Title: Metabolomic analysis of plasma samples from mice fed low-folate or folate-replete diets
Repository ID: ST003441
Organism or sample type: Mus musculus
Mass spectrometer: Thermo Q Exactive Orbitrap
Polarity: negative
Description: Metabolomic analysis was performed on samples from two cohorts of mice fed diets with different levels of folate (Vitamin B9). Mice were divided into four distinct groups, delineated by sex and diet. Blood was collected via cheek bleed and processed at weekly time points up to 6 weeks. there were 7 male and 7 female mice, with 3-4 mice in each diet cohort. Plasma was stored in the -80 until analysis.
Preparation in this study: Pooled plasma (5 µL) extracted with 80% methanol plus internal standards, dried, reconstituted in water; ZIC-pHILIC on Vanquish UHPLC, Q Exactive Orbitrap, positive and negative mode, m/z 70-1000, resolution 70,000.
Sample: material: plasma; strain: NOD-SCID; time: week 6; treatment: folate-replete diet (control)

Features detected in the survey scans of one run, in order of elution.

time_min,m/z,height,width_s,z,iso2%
17.68,894.705,3.4e4,5,-,-
17.70,895.374,1.4e5,8,-,-
17.70,860.720,5.2e4,7,-,-
17.70,852.719,5.0e4,7,-,-
17.70,800.731,4.8e4,4,-,-
17.72,873.384,1.8e5,6,-,-
17.72,754.422,1.0e5,27,3,-
17.72,873.718,6.7e4,8,-,-
17.72,878.714,6.0e4,6,-,-
17.72,866.720,3.7e4,5,-,-
17.74,860.053,2.2e5,7,-,-
17.74,107.934,8.0e4,21,-,-
17.74,895.707,6.0e4,8,-,-
17.74,194.869,4.4e4,132,-,-
17.74,898.710,4.1e4,6,-,-
17.76,696.775,1.1e5,7,-,-
17.76,306.922,6.9e4,7,-,-
17.77,803.075,1.5e5,10,-,-
17.81,719.099,1.0e5,10,-,-
17.81,860.387,9.8e4,13,-,-
17.81,478.858,6.9e4,7,-,-
17.83,91.639,2.4e5,14,-,-
17.83,162.904,1.9e5,6,-,-
17.83,666.783,1.3e5,6,-,-
17.83,266.929,1.1e5,12,-,-
17.83,186.973,9.7e4,6,-,-
17.83,377.984,9.1e4,14,-,-
17.83,180.927,8.8e4,12,-,-
17.83,163.994,6.3e4,7,-,-
17.85,162.966,4.0e5,20,-,-
17.85,482.872,3.7e5,17,-,-
17.85,754.087,2.5e5,29,-,-
17.85,633.297,2.5e5,15,-,-
17.85,825.231,2.5e5,13,-,-
17.85,560.318,2.5e5,15,-,-
17.85,400.890,2.0e5,17,-,-
17.85,739.763,2.0e5,18,-,-
17.85,142.983,1.8e5,22,-,-
17.85,389.878,1.7e5,16,-,-
17.85,356.905,1.6e5,8,-,-
17.85,188.871,1.1e5,22,-,-
17.85,103.413,1.0e5,15,-,-
17.85,100.219,9.8e4,16,-,-
17.87,826.734,3.8e5,14,-,-
17.87,686.281,2.7e5,16,2,-
17.87,188.948,2.4e5,9,-,-
17.87,122.963,2.4e5,17,-,-
17.87,792.246,2.3e5,17,-,-
17.87,983.677,1.9e5,16,-,-
17.87,162.970,1.8e5,24,-,-
17.87,79.865,1.5e5,12,-,-
17.87,228.914,1.3e5,10,-,-
17.87,349.391,8.4e4,8,-,-
17.89,970.689,4.0e5,16,-,-
17.89,480.853,3.6e5,15,-,-
17.89,270.929,3.5e5,14,-,-
17.89,91.640,3.3e5,10,-,-
17.89,950.692,3.1e5,15,-,-
17.89,802.742,3.0e5,18,-,-
17.89,845.229,2.9e5,13,2,-
17.89,719.266,2.9e5,16,-,-
17.89,548.830,2.8e5,14,-,-
17.89,208.955,2.7e5,13,-,-
17.89,692.785,1.7e5,14,-,-
17.89,454.353,1.7e5,20,-,-
17.89,164.978,1.6e5,24,-,-
17.89,124.002,1.4e5,14,-,-
17.89,165.974,8.9e4,12,-,-
17.91,124.972,3.9e5,18,-,-
17.91,666.283,3.8e5,14,-,-
17.91,171.961,3.8e5,16,-,-
17.91,296.920,3.5e5,12,-,-
17.91,838.062,2.8e5,14,-,-
17.91,522.864,2.5e5,13,-,-
17.91,156.955,1.8e5,16,-,-
17.91,82.973,1.7e5,15,-,-
17.91,384.877,1.6e5,13,-,-
17.91,898.210,1.6e5,14,-,-
17.91,237.933,1.5e5,20,-,-
17.91,82.087,8.0e4,10,-,-
17.91,73.978,6.8e4,9,-,-
17.93,134.973,3.4e5,21,-,-
17.93,190.955,3.1e5,18,-,-
17.93,580.314,2.1e5,15,2,-
17.93,362.892,1.9e5,11,-,-
17.93,185.976,1.4e5,20,-,-
17.93,103.414,1.4e5,9,-,-
17.93,246.899,9.8e4,13,-,-
17.93,73.728,8.7e4,17,-,-
17.93,85.752,8.4e4,9,-,-
17.95,772.250,3.1e5,8,2,-
17.95,613.301,3.1e5,16,-,-
17.95,739.261,2.9e5,14,-,-
17.95,334.918,2.8e5,18,-,-
17.95,182.989,2.6e5,24,-,-
17.95,162.951,2.1e5,18,-,-
17.95,402.885,1.6e5,16,-,-
17.95,100.002,1.3e5,23,-,-
17.95,468.856,1.2e5,14,-,-
17.95,83.726,1.0e5,16,-,-
